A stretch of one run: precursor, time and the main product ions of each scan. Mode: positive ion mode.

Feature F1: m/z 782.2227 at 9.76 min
{99.0786, 16}
{101.0958, 11}
{117.0918, 24}
{175.1312, 22}
{233.1765, 14}
{244.1672, 11}
{363.9170, 12}
{389.2528, 15}
{467.3051, 13}
{496.3273, 12}
{505.3293, 15}
{525.3488, 14}
{679.4536, 12}
{737.5008, 11}
{779.5089, 13}
{780.2198, 14}
{780.5485, 14}
{782.2184, 100}

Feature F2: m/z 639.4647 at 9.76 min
{87.0434, 40}
{99.0794, 43}
{117.0906, 100}
{157.1176, 42}
{175.1313, 76}
{186.1225, 59}
{215.1450, 40}
{247.8296, 73}
{267.1793, 42}
{273.1833, 38}
{302.2069, 38}
{305.8694, 49}
{389.2488, 56}
{438.2893, 79}
{447.2993, 54}
{467.3044, 59}
{505.3358, 42}
{621.4255, 54}

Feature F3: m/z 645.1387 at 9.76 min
{81.0303, 58}
{99.0808, 60}
{117.0902, 80}
{175.1327, 62}
{186.1230, 64}
{215.1462, 50}
{233.1752, 68}
{247.8292, 76}
{267.1758, 96}
{306.2061, 61}
{389.2517, 100}
{409.2704, 55}
{438.2854, 91}
{447.2917, 96}
{467.3098, 68}
{505.3389, 88}
{563.3723, 97}
{621.4203, 94}

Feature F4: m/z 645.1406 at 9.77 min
{81.0312, 52}
{117.0908, 100}
{175.1302, 45}
{186.1234, 46}
{244.1637, 46}
{247.8301, 98}
{267.1778, 72}
{273.1854, 55}
{286.8601, 48}
{305.8701, 59}
{331.2076, 60}
{389.2522, 64}
{409.2650, 50}
{438.2870, 56}
{447.2973, 95}
{505.3331, 90}
{563.3754, 73}
{621.4227, 64}

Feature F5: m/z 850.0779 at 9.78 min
{81.0321, 7}
{87.0431, 9}
{99.0797, 8}
{264.8419, 6}
{337.1088, 12}
{565.4215, 7}
{784.8835, 5}
{826.5620, 7}
{827.0831, 11}
{827.5883, 13}
{828.0637, 7}
{846.6031, 9}
{847.0975, 36}
{847.2407, 6}
{847.6063, 36}
{847.6738, 6}
{848.0962, 20}
{850.0735, 100}

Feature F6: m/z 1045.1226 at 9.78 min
{959.6312, 6}
{960.1505, 6}
{960.6636, 100}
{960.7469, 3}
{961.1692, 93}
{961.6693, 58}
{962.1642, 19}
{962.6595, 7}
{963.1671, 3}

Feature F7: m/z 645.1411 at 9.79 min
{81.0306, 57}
{99.0800, 69}
{117.0907, 70}
{175.1318, 65}
{186.1238, 100}
{215.1434, 57}
{244.1653, 64}
{247.8296, 65}
{267.1772, 82}
{273.1877, 60}
{305.8708, 75}
{389.2507, 94}
{409.2663, 82}
{438.2888, 75}
{447.2904, 84}
{505.3335, 83}
{563.3752, 62}
{621.4177, 77}

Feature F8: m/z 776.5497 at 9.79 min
{81.0320, 41}
{87.0435, 49}
{99.0798, 65}
{101.0948, 60}
{117.0909, 100}
{175.1333, 74}
{233.1771, 42}
{389.2493, 65}
{409.2700, 44}
{438.2854, 62}
{447.2959, 56}
{467.3124, 51}
{496.3377, 53}
{496.8290, 40}
{505.3287, 43}
{525.3514, 48}
{621.4182, 52}
{679.4601, 52}

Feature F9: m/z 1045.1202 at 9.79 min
{959.6354, 7}
{960.1379, 9}
{960.5278, 3}
{960.6658, 81}
{961.1677, 100}
{961.6732, 60}
{962.1705, 25}
{962.6729, 6}

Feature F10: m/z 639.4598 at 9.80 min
{99.0793, 49}
{117.0904, 84}
{175.1318, 60}
{186.1242, 57}
{215.1431, 45}
{244.1666, 47}
{247.8304, 100}
{273.1863, 68}
{380.2459, 79}
{389.2486, 85}
{409.2641, 78}
{438.2875, 91}
{438.7911, 54}
{447.2914, 98}
{467.3087, 77}
{496.3311, 60}
{505.3341, 54}
{563.3775, 48}

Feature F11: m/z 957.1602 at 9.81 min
{87.0437, 38}
{175.1315, 42}
{273.1893, 39}
{389.2537, 57}
{447.2905, 74}
{505.3362, 69}
{563.3699, 63}
{621.4183, 100}
{622.4203, 44}
{679.4618, 76}
{680.4615, 52}
{737.5016, 92}
{738.5054, 42}
{795.5441, 86}
{796.5522, 45}
{853.5895, 58}
{937.1401, 41}
{957.1637, 74}

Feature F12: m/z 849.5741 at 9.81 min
{87.0426, 9}
{99.0804, 7}
{142.9380, 13}
{190.8995, 6}
{337.1028, 7}
{805.5197, 11}
{826.5775, 8}
{827.0524, 7}
{828.0864, 6}
{844.6757, 6}
{845.0997, 6}
{845.5879, 8}
{845.6729, 7}
{846.5665, 16}
{847.0965, 32}
{847.6036, 45}
{847.6768, 7}
{849.5760, 100}

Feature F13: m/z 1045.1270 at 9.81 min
{959.6436, 13}
{960.1376, 15}
{960.5406, 4}
{960.6664, 100}
{961.1696, 81}
{961.6711, 55}
{962.1713, 24}
{962.6802, 8}
{963.1703, 4}

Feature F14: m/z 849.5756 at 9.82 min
{87.0461, 5}
{99.0809, 8}
{142.9359, 4}
{157.1231, 7}
{206.1397, 5}
{264.8355, 7}
{356.7749, 5}
{365.1399, 5}
{805.5366, 8}
{826.5743, 10}
{845.6018, 5}
{846.1163, 6}
{846.6984, 4}
{846.9105, 4}
{847.0967, 12}
{847.5939, 21}
{848.0358, 5}
{849.5751, 100}

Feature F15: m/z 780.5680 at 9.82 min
{87.0445, 48}
{99.0798, 73}
{157.1212, 58}
{175.1307, 59}
{389.2502, 72}
{438.2967, 65}
{447.2944, 94}
{467.3104, 86}
{496.3283, 78}
{496.8349, 47}
{505.3374, 68}
{525.3477, 63}
{525.8524, 67}
{554.3716, 48}
{563.3742, 49}
{621.4227, 56}
{679.4608, 64}
{737.5034, 100}

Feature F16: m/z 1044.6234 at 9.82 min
{959.6432, 11}
{960.1441, 22}
{960.5548, 4}
{960.6656, 93}
{961.1685, 100}
{961.4882, 3}
{961.6743, 54}
{962.1652, 26}
{962.6772, 7}

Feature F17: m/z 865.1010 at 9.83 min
{87.0434, 6}
{99.0821, 4}
{175.1359, 9}
{203.1329, 6}
{233.1694, 4}
{255.2319, 7}
{365.1316, 9}
{786.0170, 5}
{860.9030, 17}
{861.2501, 13}
{861.5917, 7}
{861.9159, 6}
{862.1169, 14}
{862.6249, 26}
{862.8408, 5}
{863.1183, 16}
{863.5765, 12}
{865.0997, 100}

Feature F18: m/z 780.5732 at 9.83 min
{87.0447, 52}
{99.0808, 57}
{175.1325, 61}
{305.8752, 56}
{389.2560, 53}
{409.2698, 64}
{438.2942, 49}
{447.2928, 100}
{467.3129, 60}
{467.8141, 52}
{496.3329, 59}
{496.8348, 58}
{505.3301, 48}
{525.3524, 69}
{554.3712, 61}
{621.4217, 62}
{679.4573, 77}
{737.5031, 53}

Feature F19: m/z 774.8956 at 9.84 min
{87.0444, 56}
{99.0801, 84}
{117.0914, 100}
{175.1351, 99}
{186.1292, 58}
{267.1788, 70}
{273.1930, 52}
{389.2513, 77}
{409.2704, 75}
{438.2914, 94}
{447.2937, 63}
{467.3131, 63}
{496.3359, 93}
{496.8349, 55}
{503.3191, 49}
{525.3406, 53}
{554.3726, 67}
{679.4651, 68}

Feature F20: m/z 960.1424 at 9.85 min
{87.0429, 6}
{505.3404, 7}
{563.3774, 9}
{621.4242, 8}
{679.4622, 7}
{680.4656, 5}
{737.5066, 9}
{795.5471, 6}
{853.5915, 7}
{911.6199, 5}
{936.6398, 6}
{937.1432, 6}
{956.2124, 6}
{956.7115, 5}
{957.1682, 28}
{957.6665, 28}
{958.1886, 73}
{960.1446, 100}

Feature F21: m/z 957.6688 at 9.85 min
{87.0435, 71}
{117.0921, 28}
{175.1319, 33}
{389.2513, 28}
{447.2948, 55}
{505.3337, 28}
{563.3757, 49}
{564.3768, 27}
{621.4219, 66}
{622.4238, 26}
{679.4605, 66}
{680.4629, 26}
{737.5006, 57}
{795.5413, 81}
{853.5898, 40}
{936.6470, 33}
{955.7098, 42}
{957.6645, 100}

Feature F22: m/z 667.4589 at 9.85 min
{81.0321, 7}
{99.0791, 13}
{101.0957, 6}
{117.0937, 9}
{175.1330, 8}
{325.2020, 12}
{365.1385, 11}
{366.1370, 8}
{447.2918, 9}
{582.4070, 8}
{619.3981, 8}
{648.1132, 16}
{648.4416, 17}
{648.7845, 8}
{649.1166, 7}
{660.4024, 6}
{661.4498, 8}
{667.4511, 100}

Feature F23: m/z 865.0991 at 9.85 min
{87.0428, 7}
{99.0826, 7}
{190.9010, 6}
{233.1723, 8}
{365.1342, 10}
{585.3870, 7}
{783.8744, 6}
{785.5314, 7}
{860.5953, 7}
{861.2545, 16}
{861.6013, 6}
{861.6729, 7}
{861.8725, 6}
{862.1039, 12}
{862.6292, 25}
{863.1304, 27}
{863.5648, 14}
{865.1034, 100}

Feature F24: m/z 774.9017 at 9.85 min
{99.0797, 40}
{101.0955, 72}
{117.0906, 85}
{233.1753, 39}
{325.2200, 36}
{380.2451, 62}
{389.2536, 37}
{438.2885, 67}
{447.2961, 55}
{467.3099, 100}
{496.3288, 60}
{505.3335, 50}
{525.3535, 58}
{554.3699, 44}
{612.4131, 52}
{621.4282, 46}
{679.4640, 39}
{737.5046, 47}

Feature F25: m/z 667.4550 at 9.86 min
{87.0450, 6}
{99.0801, 4}
{157.1017, 5}
{175.1327, 7}
{206.1454, 5}
{233.1723, 6}
{273.1818, 6}
{365.1342, 10}
{383.3995, 4}
{389.2468, 5}
{445.2716, 5}
{505.3381, 6}
{621.4200, 7}
{648.1100, 10}
{648.4388, 8}
{665.4695, 7}
{665.5590, 8}
{667.4540, 100}

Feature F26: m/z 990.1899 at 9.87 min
{273.2251, 4}
{445.2803, 5}
{621.4232, 5}
{795.5524, 5}
{960.1426, 7}
{960.6722, 8}
{961.1641, 11}
{961.6848, 5}
{962.1776, 4}
{986.6932, 4}
{987.1646, 7}
{987.2195, 14}
{987.6571, 4}
{987.7038, 8}
{988.2083, 13}
{988.4985, 4}
{988.6747, 57}
{990.1893, 100}

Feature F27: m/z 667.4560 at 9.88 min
{117.0897, 7}
{233.1724, 5}
{248.1653, 3}
{267.1743, 5}
{305.8662, 4}
{325.2000, 6}
{365.1378, 8}
{438.2831, 4}
{447.2961, 3}
{503.3125, 4}
{505.3342, 5}
{648.4319, 5}
{648.7773, 4}
{665.1308, 4}
{665.4640, 5}
{665.5554, 4}
{665.8020, 6}
{667.4545, 100}

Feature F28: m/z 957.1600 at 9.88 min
{87.0445, 51}
{117.0920, 22}
{157.1021, 18}
{313.1966, 18}
{447.2904, 20}
{505.3329, 18}
{621.4204, 46}
{679.4582, 42}
{737.5056, 38}
{795.5481, 39}
{796.5524, 24}
{853.5908, 25}
{936.6464, 33}
{937.1324, 25}
{937.6409, 22}
{954.6788, 19}
{955.1899, 18}
{957.1662, 100}

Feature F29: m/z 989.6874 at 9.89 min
{99.0820, 3}
{337.1041, 3}
{561.3675, 3}
{563.3707, 3}
{621.4236, 3}
{677.4545, 3}
{679.4651, 2}
{680.4719, 2}
{737.4972, 2}
{795.5493, 4}
{960.6586, 4}
{961.1698, 5}
{985.6738, 3}
{986.2154, 5}
{986.7033, 11}
{987.2064, 13}
{987.7004, 9}
{989.6859, 100}

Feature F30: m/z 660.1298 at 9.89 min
{81.0322, 14}
{87.0469, 11}
{115.0739, 20}
{117.0905, 18}
{157.1238, 11}
{227.8134, 11}
{233.1727, 14}
{267.1789, 15}
{350.2125, 11}
{351.2303, 10}
{371.2585, 11}
{380.2489, 18}
{387.2328, 11}
{447.2927, 23}
{657.4415, 100}
{657.7756, 89}
{658.1100, 35}
{658.4430, 21}

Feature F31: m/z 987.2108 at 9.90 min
{87.0445, 43}
{117.0936, 24}
{175.1294, 41}
{261.7112, 27}
{337.1049, 32}
{365.1333, 33}
{445.2670, 27}
{447.3114, 30}
{564.3837, 24}
{621.4135, 27}
{679.4396, 27}
{737.5049, 48}
{739.5204, 24}
{851.5671, 24}
{902.1053, 52}
{912.6636, 26}
{983.6521, 26}
{987.2121, 100}

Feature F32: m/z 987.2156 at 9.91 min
{117.0892, 21}
{302.2095, 22}
{447.2950, 22}
{505.3362, 27}
{563.3715, 24}
{621.4155, 36}
{622.4146, 19}
{679.4591, 20}
{737.5258, 17}
{795.5544, 27}
{796.5505, 20}
{854.5983, 19}
{902.1024, 23}
{911.6487, 17}
{969.6788, 19}
{984.7218, 28}
{985.1819, 17}
{987.2101, 100}

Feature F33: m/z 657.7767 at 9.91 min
{87.0457, 20}
{99.0830, 21}
{117.0918, 39}
{186.1286, 12}
{247.1570, 18}
{247.8292, 30}
{286.8609, 11}
{380.2445, 22}
{387.2348, 16}
{389.2469, 14}
{409.2628, 15}
{438.2919, 11}
{445.2816, 13}
{447.2923, 15}
{487.3277, 14}
{505.3428, 11}
{654.3946, 11}
{657.7758, 100}

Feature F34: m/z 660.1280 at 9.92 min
{81.0298, 19}
{99.0819, 15}
{117.0911, 31}
{175.1307, 24}
{186.1252, 20}
{233.1732, 35}
{247.8281, 31}
{273.1869, 25}
{389.2580, 18}
{409.2669, 16}
{438.2895, 37}
{447.2924, 26}
{505.3348, 25}
{563.3712, 23}
{657.4420, 77}
{657.7732, 100}
{658.1084, 60}
{658.4464, 34}

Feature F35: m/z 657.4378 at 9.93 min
{81.0316, 21}
{99.0806, 16}
{117.0907, 33}
{233.1740, 19}
{247.8306, 20}
{257.1642, 13}
{295.8611, 11}
{380.2449, 14}
{387.2383, 12}
{409.2631, 20}
{438.2965, 19}
{445.2804, 13}
{447.2994, 13}
{467.3131, 14}
{563.3804, 13}
{583.3856, 11}
{655.7981, 19}
{657.4447, 100}

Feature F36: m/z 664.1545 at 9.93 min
{99.0826, 59}
{115.0750, 48}
{117.0901, 66}
{186.1228, 63}
{233.1781, 48}
{247.8262, 45}
{248.1703, 47}
{267.1793, 65}
{273.1900, 57}
{302.2072, 58}
{380.2495, 46}
{389.2548, 67}
{409.2690, 46}
{438.2896, 75}
{447.2923, 88}
{467.3082, 64}
{505.3349, 69}
{621.4153, 100}

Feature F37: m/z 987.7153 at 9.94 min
{99.0796, 16}
{115.0769, 15}
{117.0900, 23}
{429.2837, 12}
{447.2976, 16}
{505.3371, 17}
{563.3774, 22}
{621.4127, 26}
{679.4634, 29}
{737.5105, 24}
{795.5480, 20}
{796.5697, 16}
{853.5886, 19}
{911.6295, 21}
{912.6250, 13}
{985.2374, 13}
{986.2129, 28}
{987.7150, 100}

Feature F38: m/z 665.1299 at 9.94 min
{99.0784, 35}
{117.0889, 47}
{186.1259, 70}
{215.1452, 39}
{233.1758, 49}
{267.1768, 100}
{273.1862, 44}
{286.8593, 42}
{325.2167, 42}
{389.2563, 53}
{409.2696, 43}
{447.2920, 65}
{467.3103, 46}
{496.3314, 44}
{505.3324, 39}
{621.4191, 57}
{660.4587, 39}
{663.4646, 41}

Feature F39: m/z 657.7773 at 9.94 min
{81.0315, 33}
{87.0408, 18}
{99.0826, 17}
{175.1321, 25}
{186.1226, 43}
{244.1642, 21}
{247.8324, 26}
{267.1800, 54}
{325.2214, 19}
{380.2440, 22}
{389.2607, 19}
{438.2848, 28}
{438.7894, 37}
{447.2963, 39}
{467.3095, 27}
{467.8058, 20}
{496.3325, 24}
{657.7759, 100}

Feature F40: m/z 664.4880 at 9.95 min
{81.0310, 55}
{99.0806, 54}
{115.0736, 48}
{117.0907, 100}
{186.1237, 58}
{215.1440, 38}
{247.8313, 73}
{267.1789, 80}
{302.2135, 49}
{305.8715, 71}
{389.2526, 61}
{409.2671, 59}
{438.2894, 64}
{447.2956, 90}
{448.2968, 38}
{505.3362, 53}
{563.3790, 93}
{621.4181, 64}

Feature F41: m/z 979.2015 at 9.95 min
{115.0764, 15}
{117.0906, 16}
{215.1486, 13}
{233.1755, 29}
{244.1645, 11}
{273.1848, 18}
{389.2712, 12}
{447.3054, 11}
{563.3804, 14}
{679.4648, 26}
{737.5094, 12}
{795.5490, 18}
{911.6257, 11}
{974.6583, 44}
{975.1646, 100}
{975.6667, 65}
{976.1685, 48}
{976.6567, 11}

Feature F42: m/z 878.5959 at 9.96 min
{157.1196, 4}
{337.1074, 9}
{454.7567, 4}
{545.3525, 4}
{647.4017, 4}
{822.2159, 4}
{855.6023, 7}
{855.9728, 5}
{856.1031, 10}
{856.5802, 4}
{874.0884, 4}
{874.5870, 10}
{875.5302, 5}
{875.6911, 5}
{875.9298, 5}
{876.1217, 28}
{876.6261, 32}
{878.5924, 100}

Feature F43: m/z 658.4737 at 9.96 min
{81.0311, 64}
{99.0791, 67}
{117.0912, 95}
{157.1214, 53}
{175.1348, 53}
{186.1216, 48}
{233.1723, 49}
{244.1674, 64}
{247.8317, 59}
{267.1764, 55}
{380.2443, 69}
{389.2595, 51}
{409.2679, 100}
{438.2891, 89}
{447.2924, 85}
{496.3302, 59}
{505.3369, 70}
{621.4181, 47}

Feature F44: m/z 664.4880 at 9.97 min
{81.0318, 48}
{99.0790, 73}
{117.0912, 83}
{175.1329, 85}
{233.1754, 50}
{247.8306, 71}
{305.8748, 44}
{325.2214, 48}
{331.2230, 46}
{389.2536, 54}
{409.2669, 100}
{438.2877, 44}
{447.2896, 96}
{467.3119, 67}
{496.3281, 45}
{505.3348, 95}
{563.3723, 56}
{621.4147, 66}

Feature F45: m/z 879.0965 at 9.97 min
{99.0803, 7}
{233.1759, 7}
{316.8487, 4}
{447.2927, 5}
{547.0792, 4}
{563.4061, 4}
{597.4241, 6}
{693.3782, 5}
{739.6133, 6}
{801.6500, 5}
{855.6115, 8}
{856.5912, 8}
{874.6737, 8}
{875.1032, 8}
{876.1204, 13}
{876.6232, 33}
{877.1174, 14}
{879.0997, 100}

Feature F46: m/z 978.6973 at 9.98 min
{99.0789, 30}
{117.0899, 53}
{159.1390, 24}
{175.1331, 48}
{273.1883, 26}
{331.2311, 25}
{505.3294, 32}
{563.3885, 25}
{679.4641, 28}
{737.5049, 28}
{795.5446, 27}
{853.5956, 30}
{854.6044, 24}
{911.6241, 25}
{974.6711, 93}
{975.1675, 100}
{975.6730, 87}
{976.1653, 48}

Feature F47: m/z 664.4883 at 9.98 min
{81.0308, 44}
{117.0903, 81}
{175.1336, 51}
{215.1458, 40}
{233.1743, 49}
{247.8309, 57}
{267.1794, 40}
{305.8720, 73}
{325.2186, 43}
{389.2512, 84}
{409.2691, 59}
{438.2874, 51}
{447.2931, 82}
{467.3079, 53}
{496.3249, 42}
{505.3370, 100}
{563.3773, 69}
{621.4184, 74}

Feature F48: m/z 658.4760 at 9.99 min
{87.0446, 64}
{117.0908, 100}
{175.1328, 68}
{233.1732, 53}
{247.8307, 87}
{267.1803, 81}
{286.8583, 55}
{305.8679, 51}
{389.2509, 66}
{409.2696, 65}
{438.2892, 58}
{447.2919, 70}
{467.3149, 83}
{496.3348, 60}
{505.3352, 51}
{525.3502, 51}
{563.3839, 51}
{621.4168, 76}

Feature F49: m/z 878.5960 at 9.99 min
{217.1048, 6}
{313.1934, 4}
{353.2267, 8}
{525.3603, 6}
{667.7996, 4}
{794.5446, 4}
{835.0811, 5}
{855.5942, 10}
{856.0979, 19}
{856.5928, 5}
{857.1097, 5}
{857.5860, 4}
{874.6034, 14}
{875.6563, 5}
{876.1141, 27}
{876.6176, 34}
{876.6938, 10}
{878.5947, 100}

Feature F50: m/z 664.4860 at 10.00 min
{99.0809, 55}
{117.0900, 70}
{186.1245, 47}
{244.1653, 49}
{247.8293, 89}
{267.1785, 62}
{305.8725, 54}
{325.2213, 49}
{380.2422, 47}
{389.2502, 61}
{409.2672, 53}
{438.2867, 67}
{447.2950, 100}
{467.3109, 62}
{505.3357, 83}
{525.3500, 56}
{563.3803, 75}
{621.4210, 83}

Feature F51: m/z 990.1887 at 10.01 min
{87.0436, 1}
{447.2956, 2}
{563.3815, 2}
{621.4194, 2}
{679.4603, 2}
{737.4921, 2}
{738.5076, 1}
{795.5406, 3}
{853.5869, 1}
{911.6256, 1}
{965.6574, 1}
{986.1868, 3}
{986.6874, 4}
{987.2084, 16}
{987.7115, 18}
{988.2156, 10}
{988.6630, 14}
{990.1880, 100}

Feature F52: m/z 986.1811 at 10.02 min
{87.0433, 56}
{99.0798, 29}
{117.0893, 46}
{447.2921, 50}
{505.3325, 59}
{563.3759, 51}
{621.4189, 55}
{679.4628, 89}
{680.4614, 29}
{737.4991, 67}
{738.5073, 27}
{795.5466, 67}
{853.5937, 65}
{911.6282, 56}
{912.6342, 30}
{965.6546, 29}
{966.1619, 39}
{986.1928, 100}

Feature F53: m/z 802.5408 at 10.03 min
{87.0425, 12}
{117.0930, 8}
{215.1690, 7}
{261.1733, 9}
{337.0968, 8}
{462.8132, 7}
{783.5814, 8}
{783.8713, 37}
{784.2131, 12}
{798.8881, 8}
{799.2396, 8}
{799.5361, 8}
{799.7103, 7}
{800.5549, 40}
{800.8038, 7}
{800.8963, 34}
{801.0219, 7}
{802.5380, 100}

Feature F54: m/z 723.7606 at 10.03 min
{101.0706, 6}
{203.1231, 6}
{438.2809, 5}
{667.1276, 7}
{667.4561, 53}
{667.5656, 6}
{667.7880, 100}
{668.1204, 49}
{668.2045, 8}
{668.4584, 25}
{668.7869, 10}
{685.4311, 22}
{686.4335, 12}
{720.4573, 8}
{720.8218, 11}
{721.0638, 5}
{721.4879, 10}
{721.6434, 6}

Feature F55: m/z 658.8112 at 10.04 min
{81.0310, 79}
{99.0800, 59}
{117.0901, 96}
{175.1324, 55}
{247.8313, 98}
{267.1780, 80}
{302.2081, 61}
{380.2427, 56}
{380.7466, 48}
{389.2504, 56}
{409.2666, 57}
{438.2847, 100}
{447.2937, 90}
{467.3017, 55}
{496.3296, 65}
{505.3345, 52}
{563.3769, 59}
{621.4155, 47}

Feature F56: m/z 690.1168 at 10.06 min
{117.0979, 5}
{190.9080, 5}
{337.1012, 8}
{666.7308, 6}
{667.1160, 6}
{667.4515, 61}
{667.7907, 100}
{668.1260, 51}
{668.4553, 25}
{668.7883, 10}
{669.4720, 7}
{686.1818, 5}
{686.4605, 26}
{686.8007, 52}
{687.1407, 32}
{687.4569, 15}
{687.8185, 9}
{688.1549, 7}

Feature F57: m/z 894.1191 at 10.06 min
{87.0442, 7}
{117.0885, 8}
{157.1259, 9}
{337.1120, 11}
{668.4601, 6}
{783.5398, 9}
{784.2263, 5}
{784.3418, 5}
{796.5297, 5}
{815.0819, 8}
{816.0666, 6}
{818.5428, 5}
{887.2946, 5}
{890.2755, 6}
{891.1392, 18}
{891.6350, 11}
{892.6069, 6}
{894.1221, 100}

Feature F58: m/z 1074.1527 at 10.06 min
{988.6630, 11}
{989.1677, 21}
{989.5818, 4}
{989.6870, 76}
{990.1888, 100}
{990.5905, 3}
{990.6887, 53}
{991.0511, 3}
{991.1899, 20}
{991.6894, 9}
{1074.1417, 3}

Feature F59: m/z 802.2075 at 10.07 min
{87.0448, 20}
{175.1302, 8}
{203.1251, 8}
{229.1405, 9}
{233.1722, 9}
{337.1083, 9}
{783.5401, 26}
{783.8732, 16}
{784.2119, 9}
{798.9020, 11}
{799.2337, 23}
{799.5702, 19}
{799.6503, 10}
{799.9206, 12}
{800.0474, 10}
{800.2336, 8}
{800.5539, 33}
{802.2133, 100}

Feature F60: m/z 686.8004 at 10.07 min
{99.0806, 9}
{117.0877, 11}
{156.0977, 9}
{157.1035, 12}
{186.1267, 13}
{215.1414, 14}
{285.8514, 10}
{409.2685, 19}
{612.9171, 10}
{667.4578, 68}
{667.7901, 58}
{668.1284, 35}
{668.4547, 11}
{668.4931, 14}
{684.4625, 14}
{684.9614, 12}
{685.1485, 17}
{686.8004, 100}

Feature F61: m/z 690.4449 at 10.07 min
{215.1491, 7}
{255.2365, 7}
{305.8812, 7}
{337.1084, 12}
{365.1302, 7}
{621.4290, 8}
{667.4601, 100}
{667.7873, 76}
{668.1280, 37}
{668.4683, 35}
{669.9569, 7}
{686.4678, 15}
{686.8027, 64}
{687.1367, 93}
{687.4796, 32}
{687.8102, 18}
{687.9796, 7}
{688.1559, 7}

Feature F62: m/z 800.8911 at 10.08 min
{81.0316, 26}
{87.0432, 43}
{101.0948, 15}
{166.0925, 17}
{175.1347, 28}
{337.1047, 44}
{417.2491, 15}
{423.2525, 28}
{443.2835, 17}
{496.3312, 15}
{735.9189, 18}
{783.5395, 22}
{783.8641, 47}
{797.4921, 15}
{798.0724, 21}
{798.5846, 29}
{798.9146, 27}
{800.8903, 100}

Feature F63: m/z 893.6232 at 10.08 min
{157.1080, 7}
{229.1454, 6}
{258.1656, 5}
{266.1297, 4}
{365.1439, 5}
{387.2270, 4}
{723.6463, 4}
{761.7855, 6}
{783.5504, 11}
{784.2049, 5}
{815.0406, 10}
{836.5674, 7}
{860.7164, 5}
{883.0262, 5}
{891.1019, 5}
{891.1512, 17}
{891.6525, 20}
{893.6229, 100}

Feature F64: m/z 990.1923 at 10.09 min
{87.0437, 1}
{447.2934, 1}
{563.3804, 2}
{621.4184, 2}
{679.4573, 2}
{737.5065, 2}
{795.5468, 2}
{796.5525, 1}
{853.5903, 2}
{911.6328, 1}
{965.6638, 1}
{986.1826, 3}
{986.6885, 3}
{987.2095, 14}
{987.7141, 16}
{988.2155, 8}
{988.6658, 15}
{990.1912, 100}

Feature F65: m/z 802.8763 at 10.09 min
{87.0429, 9}
{258.1609, 9}
{302.2028, 7}
{667.7841, 5}
{684.4667, 5}
{783.5452, 14}
{783.8856, 25}
{784.2073, 13}
{799.2271, 5}
{799.5773, 6}
{799.6255, 9}
{800.2288, 6}
{800.5576, 29}
{800.7861, 6}
{800.8891, 35}
{801.0363, 5}
{801.2286, 28}
{802.8768, 100}

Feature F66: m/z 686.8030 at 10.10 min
{117.0902, 5}
{233.1754, 7}
{267.1786, 10}
{325.2177, 5}
{380.2440, 7}
{438.2890, 7}
{447.2932, 6}
{563.3790, 6}
{612.4172, 5}
{619.4151, 6}
{667.4545, 37}
{667.8008, 33}
{668.1322, 20}
{668.4642, 6}
{683.4636, 6}
{684.4880, 7}
{685.1510, 9}
{686.8040, 100}

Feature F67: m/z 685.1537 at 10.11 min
{117.0908, 70}
{175.1316, 44}
{247.1573, 32}
{255.1578, 42}
{267.1849, 76}
{311.1861, 33}
{365.1404, 39}
{366.1418, 43}
{367.1409, 45}
{371.2544, 34}
{387.2357, 36}
{447.3020, 61}
{503.3240, 48}
{554.3738, 33}
{667.4490, 40}
{667.7991, 100}
{679.4636, 58}
{681.5412, 30}

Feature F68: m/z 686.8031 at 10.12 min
{99.0800, 4}
{117.0904, 9}
{175.1322, 3}
{185.1173, 4}
{244.1694, 5}
{267.1854, 4}
{285.8508, 6}
{351.2267, 4}
{389.2440, 4}
{622.4234, 4}
{667.4591, 11}
{667.7875, 14}
{668.1354, 11}
{679.4673, 3}
{684.4723, 4}
{684.8106, 5}
{685.1575, 8}
{686.8036, 100}

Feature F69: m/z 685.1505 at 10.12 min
{99.0808, 82}
{117.0863, 70}
{186.1235, 53}
{215.1452, 57}
{233.1709, 54}
{244.1673, 72}
{247.1570, 76}
{267.1786, 50}
{305.8745, 64}
{325.2163, 65}
{366.1452, 54}
{437.2879, 55}
{447.2874, 69}
{448.2982, 50}
{667.4564, 88}
{667.7849, 60}
{679.4691, 100}
{685.1469, 71}

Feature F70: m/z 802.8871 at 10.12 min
{87.0431, 17}
{389.2578, 5}
{409.2659, 5}
{438.2866, 6}
{621.4221, 6}
{655.4321, 5}
{679.4890, 5}
{737.5038, 7}
{783.5281, 13}
{783.8805, 8}
{784.2124, 11}
{795.5429, 7}
{799.5889, 6}
{799.9211, 6}
{800.5507, 16}
{800.8881, 23}
{801.2363, 19}
{802.8807, 100}

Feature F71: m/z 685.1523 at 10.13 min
{81.0308, 52}
{99.0788, 35}
{101.0977, 40}
{115.0764, 61}
{117.0920, 100}
{175.1290, 40}
{363.9171, 37}
{389.2547, 59}
{447.2947, 64}
{505.3379, 59}
{621.4117, 44}
{667.4614, 78}
{667.7909, 60}
{677.4385, 46}
{679.4506, 61}
{681.4472, 35}
{683.4496, 45}
{685.1453, 74}

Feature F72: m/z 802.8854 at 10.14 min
{87.0426, 5}
{175.1308, 5}
{329.1935, 5}
{429.2765, 5}
{445.2755, 4}
{621.4236, 5}
{783.5418, 11}
{784.2161, 6}
{787.1923, 4}
{795.5388, 5}
{796.5652, 4}
{799.5320, 6}
{799.5829, 8}
{799.9186, 7}
{800.5588, 16}
{800.8928, 29}
{801.2310, 22}
{802.8815, 100}

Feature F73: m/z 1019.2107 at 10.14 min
{81.0306, 3}
{117.0893, 3}
{447.2978, 4}
{621.4191, 4}
{795.5306, 3}
{853.5809, 3}
{989.6946, 9}
{990.1912, 7}
{990.6941, 6}
{995.6863, 3}
{1015.2237, 5}
{1015.7267, 8}
{1016.2253, 9}
{1016.7310, 20}
{1017.2204, 10}
{1017.6058, 8}
{1017.6931, 36}
{1019.2076, 100}

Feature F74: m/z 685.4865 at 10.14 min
{87.0439, 43}
{99.0811, 60}
{115.0751, 41}
{117.0895, 100}
{175.1334, 60}
{186.1224, 56}
{215.1430, 49}
{233.1726, 53}
{244.1638, 43}
{247.8296, 43}
{305.1999, 37}
{305.8700, 41}
{447.2920, 43}
{621.4200, 52}
{667.4553, 41}
{667.7933, 39}
{679.4714, 47}
{685.4849, 98}

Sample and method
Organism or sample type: Homo sapiens
Mass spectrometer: maXis
Preparation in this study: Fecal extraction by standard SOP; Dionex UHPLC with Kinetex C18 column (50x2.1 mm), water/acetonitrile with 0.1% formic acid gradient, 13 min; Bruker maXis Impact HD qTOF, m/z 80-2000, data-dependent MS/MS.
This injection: material: feces
Title: Danone fermentation study
